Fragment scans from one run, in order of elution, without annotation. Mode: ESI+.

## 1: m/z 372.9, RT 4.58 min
strong (>30%): 96.0 126.1 224.9 251.9 264.9 302.9 302.9 314.9 320.9 324.9 327.1 331.4 332.4 333.4 336.9 338.9 343.9 350.9 354.7 354.9 370.9 371.3 372.9
medium (5-30%): 242.9 290.9 294.9 314.9 343.4

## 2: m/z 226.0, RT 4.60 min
strong (>30%): 154.0 157.0 167.0 185.0 187.0 200.9 203.0 204.0 208.0 211.0
medium (5-30%): 98.9 134.9 144.0 152.1 161.9 162.0 168.0 175.0 181.5 182.0 182.9 183.1 185.9 187.0 198.1 202.0 212.9 215.1

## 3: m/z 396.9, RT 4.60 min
strong (>30%): 212.9 228.8 251.4 259.1 274.9 290.9 293.9 301.9 305.8 325.1 329.4 331.9 337.9 339.5 341.6 341.8 346.9 347.9 354.9 356.9 357.9 358.9 363.9 371.9 377.9 378.9 383.9 384.9

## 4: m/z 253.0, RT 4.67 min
strong (>30%): 173.5 198.9 216.9 232.9 234.9 236.0 239.9 253.0
medium (5-30%): 133.4 134.9 135.6 167.5 168.0 169.8 174.0 183.9 186.9 198.9 199.9 206.9 213.5 226.9 228.9 233.9 236.6 245.2 248.9 250.9

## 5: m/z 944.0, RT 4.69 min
strong (>30%): 450.8 554.8 615.9 709.4 725.7 790.0 792.8 797.4 842.8 848.7 854.7 884.2 944.0
medium (5-30%): 720.4 743.7 750.6 783.2 828.6 849.6 849.7 856.6 876.7 936.3
weak (<5%): 445.4

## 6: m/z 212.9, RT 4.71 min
strong (>30%): 98.8 129.5 134.0 135.0 143.0 146.9 148.0 149.0 151.0 157.0 164.0 168.0 171.5 174.0 174.4 179.0 182.9 183.9 185.0 191.9 192.4 192.9 193.9 196.2 197.1 200.9 202.0 210.4

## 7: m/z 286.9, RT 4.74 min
strong (>30%): 174.9 193.9 198.9 201.9 204.9 216.9 223.0 226.9 233.9 236.1 242.9 243.9 244.9 245.1 245.9 247.9 250.9 252.9 253.9 254.9 256.4 261.9 262.4 262.9 263.5 270.4 272.4 285.3

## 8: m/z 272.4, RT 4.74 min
strong (>30%): 173.9 187.9 207.9 219.1 221.9 235.0 245.0 250.9 272.3
medium (5-30%): 118.9 122.1 141.0 149.4 154.1 186.9 210.9 216.9 225.4 226.9 228.9 232.9 237.0 239.9 242.4 247.3 253.4 258.0 260.9

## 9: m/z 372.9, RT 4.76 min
strong (>30%): 115.2 135.2 155.0 212.2 250.9 256.5 258.9 266.9 278.1 290.4 296.4 310.9 319.9 319.9 327.1 327.2 327.9 334.9 336.9 338.9 339.9 343.5 346.9 354.4 354.9 356.9 371.2 372.9

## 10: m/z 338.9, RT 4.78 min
strong (>30%): 163.1 171.0 180.9 202.9 217.1 231.4 232.6 237.9 260.9 260.9 272.9 277.9 281.2 281.5 281.9 286.9 289.9 290.9 294.9 295.4 295.9 299.9 303.0 303.5 312.9 314.9 330.9 337.1

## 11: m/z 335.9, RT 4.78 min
strong (>30%): 276.9 279.9 294.9 312.9
medium (5-30%): 182.4 205.5 258.9 259.9 270.9 278.9 281.9 283.9 285.9 286.9 288.9 290.9 291.4 291.9 294.4 295.9 299.9 306.4 307.9 308.9 312.9 317.9 331.4 335.9

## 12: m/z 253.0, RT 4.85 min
strong (>30%): 235.0
medium (5-30%): 107.1 109.9 120.6 129.0 136.1 150.8 180.9 190.5 195.9 198.9 199.5 203.9 212.2 216.9 217.9 221.9 223.9 224.9 230.0 230.9 231.0 232.9 236.9 238.9 239.9 240.9 253.0

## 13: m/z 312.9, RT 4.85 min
strong (>30%): 140.9 205.9 216.0 230.9 242.9 258.9 260.9 261.9 263.9 264.4 269.2 273.9 274.9 276.9 289.9 290.9 291.4 292.1 293.4 294.9 296.9 297.9 298.9 300.9 301.0 302.4 311.1 312.9

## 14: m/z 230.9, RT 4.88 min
strong (>30%): 153.0 157.9 166.9 169.1 175.9 177.6 178.5 185.0 189.1 194.9 200.9 201.4 205.9 206.9 207.5 210.5 211.0 212.5 212.9 214.9 215.0 216.1 219.9 221.0 222.1 229.0 229.1 230.9

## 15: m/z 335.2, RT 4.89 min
strong (>30%): 335.2
medium (5-30%): 294.9 296.9 312.9 317.9
weak (<5%): 126.8 159.1 179.1 214.9 215.9 227.0 263.1 264.9 272.4 276.9 277.9 281.9 284.5 292.4 293.9 301.4 301.9 313.9 315.6 319.9 322.2 323.6 335.3

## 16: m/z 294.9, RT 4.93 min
strong (>30%): 125.1 158.9 167.0 197.0 204.9 210.9 213.9 214.9 217.0 232.9 233.9 234.9 249.9 250.9 250.9 254.6 259.9 260.9 261.4 264.9 265.4 266.4 269.9 276.0 276.9 277.0 293.1 295.2

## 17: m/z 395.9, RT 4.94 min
strong (>30%): 95.1 120.1 240.7 244.4 273.9 274.9 275.9 278.9 290.9 291.9 297.9 299.9 319.4 323.9 336.9 340.4 351.4 359.9 361.9 365.3 366.9 368.9 369.4 374.9 375.5 375.9 377.9 395.9

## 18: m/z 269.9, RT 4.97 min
strong (>30%): 106.4 130.9 135.0 143.1 163.9 171.0 182.9 198.9 212.9 213.9 217.9 225.5 229.1 229.4 230.9 230.9 236.1 240.0 244.9 244.9 245.1 251.9 253.4 254.5 257.9 269.9
medium (5-30%): 141.0 267.3

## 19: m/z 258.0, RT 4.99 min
strong (>30%): 164.0 199.9 212.9 232.5 235.0 237.0 244.9 252.9 258.0
medium (5-30%): 100.0 123.7 125.8 130.9 137.0 173.5 182.9 193.4 216.9 216.9 218.9 218.9 228.9 232.9 236.0 237.9 241.9 253.0 258.3

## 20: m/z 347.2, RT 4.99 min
strong (>30%): 347.2
medium (5-30%): 157.0 225.9 254.9 261.9 262.8 264.9 282.9 283.8 290.9 291.4 292.4 294.9 296.9 298.4 299.9 300.9 308.5 314.2 314.8 316.6 319.5 328.1 329.9 329.9 329.9 331.6 339.8

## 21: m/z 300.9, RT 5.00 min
strong (>30%): 101.0 174.9 185.1 193.9 196.9 205.4 212.9 213.9 214.9 215.1 218.9 225.0 235.9 235.9 237.9 239.3 257.2 260.9 261.0 261.9 266.9 266.9 269.9 272.9 280.9 286.4 292.9 299.3

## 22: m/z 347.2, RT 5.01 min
strong (>30%): 347.2
medium (5-30%): 172.9 187.7 204.5 214.9 233.9 235.4 265.1 265.2 272.9 273.4 282.9 286.9 292.9 299.9 301.3 307.0 312.9 312.9 320.9 321.4 321.9 324.9 327.0 327.9 329.9 341.9 345.0

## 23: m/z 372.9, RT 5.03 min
strong (>30%): 125.0 160.8 162.9 308.9 311.9 314.9 318.4 318.9 319.4 325.0 330.1 335.9 336.9 345.9 349.1 349.4 354.9 355.9 359.5 372.9
medium (5-30%): 243.1 264.9 290.9 317.9 320.9 329.9 334.6 345.6

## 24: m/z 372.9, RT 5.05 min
strong (>30%): 142.3 153.0 200.0 212.7 276.9 294.9 304.6 306.3 313.2 314.8 318.9 325.9 330.4 336.9 337.9 338.9 341.7 346.9 347.9 348.9 349.9 350.9 354.9 355.9 356.9 358.9 371.2 372.9

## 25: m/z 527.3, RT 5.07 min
strong (>30%): 247.9 340.9 351.1 386.9 423.0 458.8 463.8 472.5 476.0 494.8 527.3
medium (5-30%): 228.5 271.9 310.9 345.1 351.2 358.8 438.8 443.2 449.9 450.8 456.0 476.8 478.8 480.5 491.8 492.9 527.7

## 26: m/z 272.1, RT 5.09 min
strong (>30%): 155.9 164.1 165.9 170.1 172.0 182.9 190.9 192.1 192.9 193.7 193.9 195.1 206.9 212.9 223.1 223.9 231.9 232.9 234.9 235.0 243.9 246.4 249.0 251.9 253.0 258.9 263.1 271.9

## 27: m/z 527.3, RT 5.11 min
strong (>30%): 119.7 142.0 181.6 284.4 299.2 304.8 311.4 313.4 322.9 363.3 369.1 419.2 434.3 441.6 446.8 446.9 451.5 454.8 465.1 467.9 475.0 492.8 495.8 502.4 507.8 519.5 525.3 527.3

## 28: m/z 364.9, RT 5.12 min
strong (>30%): 161.0 221.6 279.9 282.9 284.9 297.2 297.9 298.9 300.9 304.4 307.9 313.7 321.9 323.2 325.1 326.5 328.9 332.2 337.9 339.9 340.1 344.9 346.2 347.2 348.4 349.2 359.2 363.2

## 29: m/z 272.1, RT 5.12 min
strong (>30%): 140.9 176.4 178.5 185.9 186.9 196.4 198.9 200.9 205.1 214.9 216.9 232.9 232.9 233.9 235.4 236.2 236.9 237.9 239.9 241.4 242.4 248.1 250.9 251.1 260.9 260.9 261.9 268.9

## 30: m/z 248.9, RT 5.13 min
strong (>30%): 151.0 165.0 167.1 182.1 182.9 185.0 188.1 191.1 194.9 196.0 201.4 207.1 210.9 214.9 215.0 227.0 228.9 229.4 230.9 236.9 239.9 242.5 247.1
medium (5-30%): 137.1 201.2 203.9 224.9 225.5

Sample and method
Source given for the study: Montastraea annularis
MS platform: maXis
Method: maXis
Title: M annularis microbial community isolates
MassIVE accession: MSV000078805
